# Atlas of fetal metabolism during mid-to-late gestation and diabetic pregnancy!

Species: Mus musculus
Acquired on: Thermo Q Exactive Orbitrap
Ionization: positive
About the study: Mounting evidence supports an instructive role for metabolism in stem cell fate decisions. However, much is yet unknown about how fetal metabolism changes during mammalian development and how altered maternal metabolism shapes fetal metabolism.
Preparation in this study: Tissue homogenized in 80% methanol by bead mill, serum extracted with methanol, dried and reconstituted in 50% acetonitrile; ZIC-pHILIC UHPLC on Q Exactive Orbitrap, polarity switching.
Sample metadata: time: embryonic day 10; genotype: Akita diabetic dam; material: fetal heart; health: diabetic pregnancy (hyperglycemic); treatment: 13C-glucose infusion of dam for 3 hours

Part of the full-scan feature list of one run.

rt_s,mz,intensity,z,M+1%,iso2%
757,303.9582,8.9e3,-,-,-
757,180.1023,8.1e3,-,-,-
757,184.9666,7.6e3,-,-,-
757,220.1827,7.6e3,-,-,-
757,174.1495,7.3e3,-,-,-
757,475.0407,7.2e3,-,-,-
757,176.9620,7.1e3,-,-,-
757,200.1194,6.6e3,-,-,-
757,271.2272,6.6e3,-,-,-
757,205.0048,6.4e3,-,-,-
757,375.0810,6.4e3,-,-,-
757,317.0478,5.9e3,-,-,-
757,495.9354,5.7e3,-,-,-
757,201.1241,5.7e3,-,-,-
757,195.0655,5.5e3,-,-,-
757,115.0760,5.4e3,-,-,-
757,165.1026,4.6e3,-,-,-
757,217.1803,4.6e3,-,-,-
757,166.0505,4.5e3,-,-,-
757,444.8948,4.5e3,-,-,-
757,198.0977,4.5e3,-,-,-
760,175.1133,1.2e5,-,-,-
760,175.1017,3.6e4,-,-,-
760,130.0980,2.9e4,-,-,-
760,175.0829,2.0e4,-,-,-
760,275.0915,1.9e4,-,-,-
760,396.9168,1.6e4,-,-,-
760,124.0417,1.5e4,-,-,-
760,104.0825,9.8e3,-,-,-
760,82.0146,9.1e3,-,-,-
760,157.1228,7.4e3,-,-,-
760,151.1122,6.9e3,-,-,-
760,218.1392,6.7e3,-,-,-
760,259.0760,6.7e3,-,-,-
760,299.2586,6.0e3,-,-,-
760,187.0969,5.9e3,-,-,-
760,185.1176,5.7e3,-,-,-
760,362.9288,5.4e3,-,-,-
760,312.9874,5.1e3,-,-,-
760,390.9646,5.1e3,-,-,-
760,161.0926,4.8e3,-,-,-
760,130.9669,4.2e3,-,-,-
763,139.0183,1.5e5,1,5,-
763,175.0867,4.8e4,-,-,-
763,212.0646,2.5e4,-,-,-
763,80.0254,9.6e3,-,-,-
763,434.0393,6.7e3,-,-,-
763,179.1070,6.3e3,-,-,-
763,366.9177,6.3e3,-,-,-
763,215.1644,6.0e3,-,-,-
763,402.8769,5.9e3,-,-,-
763,319.9361,5.4e3,-,-,-
763,79.0297,4.9e3,-,-,-
763,357.9198,4.3e3,-,-,-
767,322.9107,1.6e4,-,-,-
767,167.0475,9.8e3,-,-,-
767,295.9734,9.1e3,-,-,-
767,280.9356,8.6e3,-,-,-
767,245.0252,8.4e3,-,-,-
767,253.1805,8.3e3,-,-,-
767,246.9226,7.1e3,-,-,-
767,279.0938,6.2e3,-,-,-
767,286.2017,5.4e3,-,-,-
767,297.2904,5.2e3,-,-,-
767,244.0340,5.2e3,-,-,-
767,178.9867,5.2e3,-,-,-
767,206.1030,5.2e3,-,-,-
767,110.0720,5.1e3,-,-,-
767,324.8991,4.9e3,-,-,-
767,189.1491,4.5e3,-,-,-
770,391.9613,2.0e4,1,25,-
770,175.0970,1.9e4,-,-,-
770,244.9334,1.6e4,-,-,-
770,257.1500,1.4e4,-,-,-
770,320.9696,1.3e4,-,-,-
770,304.9919,1.2e4,-,-,-
770,183.0984,9.9e3,-,-,-
770,302.9174,9.0e3,-,-,-
770,212.1122,8.0e3,-,-,-
770,92.0714,4.6e3,-,-,-
770,316.2851,4.6e3,-,-,-
770,252.1310,4.5e3,-,-,-
770,139.1121,4.4e3,-,-,-
770,206.1397,4.0e3,-,-,-
770,317.0279,4.0e3,-,-,-
774,313.9838,1.8e4,-,-,-
774,190.1323,1.7e4,-,-,-
774,211.1173,1.4e4,-,-,-
774,341.9427,7.5e3,-,-,-
774,202.1077,4.7e3,-,-,-
774,169.0864,4.3e3,-,-,-
777,318.9391,1.1e4,-,-,-
777,120.1025,1.0e4,-,-,-
777,144.1135,1.0e4,-,-,-
777,189.1636,8.0e3,-,-,-
777,189.2043,7.8e3,-,-,-
777,189.0664,6.6e3,-,-,-
777,300.9293,5.9e3,-,-,-
777,189.0627,5.4e3,-,-,-
780,189.1066,7.3e3,-,-,-
